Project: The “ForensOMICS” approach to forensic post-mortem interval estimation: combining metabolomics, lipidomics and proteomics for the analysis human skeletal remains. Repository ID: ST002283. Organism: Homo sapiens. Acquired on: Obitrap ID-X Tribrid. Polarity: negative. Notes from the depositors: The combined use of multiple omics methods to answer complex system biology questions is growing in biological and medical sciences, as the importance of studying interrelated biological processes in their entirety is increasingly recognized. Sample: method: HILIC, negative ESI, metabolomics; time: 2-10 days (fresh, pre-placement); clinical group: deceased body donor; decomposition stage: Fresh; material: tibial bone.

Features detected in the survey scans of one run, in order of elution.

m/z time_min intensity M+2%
370.160 1.54 7.7e4 -
632.201 1.54 3.4e4 -
371.039 1.54 3.2e4 -
847.427 1.54 3.0e4 -
436.021 1.55 6.8e4 -
364.126 1.55 3.8e4 -
990.452 1.55 3.4e4 -
357.024 1.55 3.1e4 -
437.139 1.56 1.1e5 -
355.160 1.56 5.7e4 -
382.115 1.56 4.6e4 -
391.136 1.56 4.4e4 -
369.030 1.56 4.4e4 -
404.144 1.56 3.8e4 -
498.255 1.56 3.6e4 -
395.942 1.56 3.5e4 -
1115.524 1.56 3.2e4 -
417.998 1.56 3.2e4 -
358.160 1.56 2.9e4 -
771.368 1.57 4.6e4 -
968.443 1.57 3.2e4 -
944.516 1.58 4.7e4 -
369.176 1.58 4.2e4 -
411.223 1.58 3.4e4 -
472.202 1.58 2.9e4 -
468.244 1.58 2.9e4 -
364.966 1.59 7.4e4 -
926.442 1.59 5.7e4 -
434.988 1.59 3.1e4 -
386.968 1.59 1.3e5 -
439.281 1.59 1.1e5 27
376.162 1.59 8.0e4 -
828.389 1.59 4.9e4 -
376.966 1.59 4.8e4 -
1012.474 1.59 4.5e4 -
1061.496 1.59 4.3e4 -
1011.489 1.59 4.2e4 -
755.374 1.59 4.1e4 -
358.196 1.59 3.5e4 -
357.176 1.59 3.1e4 -
389.094 1.60 7.6e4 -
411.268 1.60 6.8e4 -
390.178 1.60 6.8e4 -
415.168 1.60 6.5e4 -
841.512 1.60 6.1e4 -
727.347 1.60 4.8e4 -
468.193 1.60 4.2e4 -
354.202 1.60 4.2e4 -
677.325 1.60 4.1e4 -
362.099 1.60 4.1e4 -
373.121 1.60 3.8e4 -
383.191 1.60 3.7e4 -
393.017 1.60 3.5e4 -
556.250 1.60 3.0e4 -
368.102 1.61 1.0e5 -
925.441 1.61 9.3e4 -
404.103 1.61 8.9e4 -
426.963 1.61 7.0e4 -
585.325 1.61 5.7e4 -
746.289 1.61 4.3e4 -
370.993 1.61 3.1e4 -
388.084 1.62 7.0e4 -
454.178 1.62 5.5e4 -
387.136 1.62 5.3e4 -
764.357 1.62 5.2e4 -
754.371 1.62 5.1e4 -
435.040 1.62 4.1e4 -
605.094 1.62 3.9e4 -
587.267 1.62 3.6e4 -
357.127 1.62 3.1e4 -
471.014 1.63 9.6e4 -
518.300 1.63 9.1e4 -
533.170 1.63 8.3e4 -
473.274 1.63 6.8e4 -
667.306 1.63 5.5e4 -
470.149 1.63 5.4e4 -
606.322 1.63 5.4e4 -
734.346 1.63 4.6e4 -
443.281 1.63 4.6e4 -
434.142 1.63 4.1e4 -
495.235 1.63 3.6e4 -
406.131 1.64 1.5e5 -
726.383 1.64 1.5e5 -
465.048 1.64 1.3e5 -
684.336 1.64 1.2e5 -
543.111 1.64 1.0e5 -
533.035 1.64 9.5e4 -
667.110 1.64 9.4e4 -
555.203 1.64 7.4e4 -
479.247 1.64 7.1e4 -
420.989 1.64 6.1e4 -
580.271 1.64 5.4e4 -
384.103 1.64 5.3e4 -
459.011 1.64 5.2e4 -
638.273 1.64 5.0e4 -
711.217 1.64 4.2e4 -
606.287 1.64 4.0e4 -
679.340 1.64 3.7e4 -
736.363 1.64 3.4e4 -
842.515 1.64 3.3e4 -
624.260 1.64 2.9e4 -
392.115 1.65 1.3e5 -
554.202 1.65 1.2e5 -
469.153 1.65 1.1e5 -
483.219 1.65 1.1e5 -
481.203 1.65 1.1e5 -
717.106 1.65 1.0e5 -
439.193 1.65 9.0e4 -
462.174 1.65 8.6e4 -
553.222 1.65 8.5e4 -
475.206 1.65 8.4e4 -
423.162 1.65 8.1e4 -
453.157 1.65 8.1e4 -
437.178 1.65 7.7e4 -
391.137 1.65 7.1e4 -
560.259 1.65 6.8e4 -
526.173 1.65 6.8e4 -
539.206 1.65 6.7e4 -
448.158 1.65 6.6e4 -
541.224 1.65 6.3e4 -
486.180 1.65 5.2e4 -
482.148 1.65 4.5e4 -
404.131 1.65 4.4e4 -
639.308 1.65 4.4e4 -
640.329 1.65 3.7e4 -
510.179 1.66 1.6e5 -
463.192 1.66 1.6e5 -
459.219 1.66 1.6e5 -
503.201 1.66 1.6e5 -
446.179 1.66 1.5e5 -
612.297 1.66 1.5e5 -
536.234 1.66 1.5e5 -
432.163 1.66 1.5e5 -
524.195 1.66 1.4e5 -
465.208 1.66 1.4e5 -
427.142 1.66 1.4e5 -
412.135 1.66 1.4e5 -
484.201 1.66 1.3e5 -
496.201 1.66 1.3e5 -
378.153 1.66 1.3e5 -
482.184 1.66 1.3e5 -
356.106 1.66 1.2e5 -
512.195 1.66 1.2e5 -
588.027 1.66 1.2e5 -
593.255 1.66 1.2e5 -
519.231 1.66 1.2e5 -
509.234 1.66 1.1e5 -
470.185 1.66 1.1e5 -
491.201 1.66 1.0e5 -
484.164 1.66 1.0e5 -
439.142 1.66 1.0e5 -
442.192 1.66 1.0e5 -
533.211 1.66 9.9e4 -
375.216 1.66 9.9e4 -
370.086 1.66 9.4e4 -
497.235 1.66 9.2e4 -
443.139 1.66 8.6e4 -
581.216 1.66 8.6e4 -
712.102 1.66 8.5e4 -
493.239 1.66 8.5e4 -
508.095 1.66 8.5e4 -
469.240 1.66 7.9e4 -
640.290 1.66 7.9e4 -
365.195 1.66 7.7e4 -
406.147 1.66 7.7e4 -
421.297 1.66 7.6e4 -
352.219 1.66 7.4e4 -
567.237 1.66 7.4e4 -
695.335 1.66 7.1e4 -
542.207 1.66 6.8e4 -
450.174 1.66 6.7e4 -
483.167 1.66 6.6e4 -
565.221 1.66 6.5e4 -
598.282 1.66 6.4e4 -
510.216 1.66 6.4e4 -
381.189 1.66 6.1e4 -
537.265 1.66 6.1e4 -
498.179 1.66 6.1e4 -
611.226 1.66 6.1e4 -
436.158 1.66 6.0e4 -
507.217 1.66 5.8e4 -
391.210 1.66 5.7e4 -
595.272 1.66 5.7e4 -
380.083 1.66 5.6e4 -
357.140 1.66 5.6e4 -
637.324 1.66 5.6e4 -
415.232 1.66 5.5e4 -
440.175 1.66 5.5e4 -
569.254 1.66 5.3e4 -
363.192 1.66 5.3e4 -
600.297 1.66 5.2e4 -
711.364 1.66 5.2e4 -
543.277 1.66 5.1e4 -
453.173 1.66 4.7e4 -
624.297 1.66 4.6e4 -
421.147 1.66 4.6e4 -
570.288 1.66 4.3e4 -
419.042 1.67 1.2e5 -
498.022 1.67 1.2e5 -
370.121 1.67 1.0e5 -
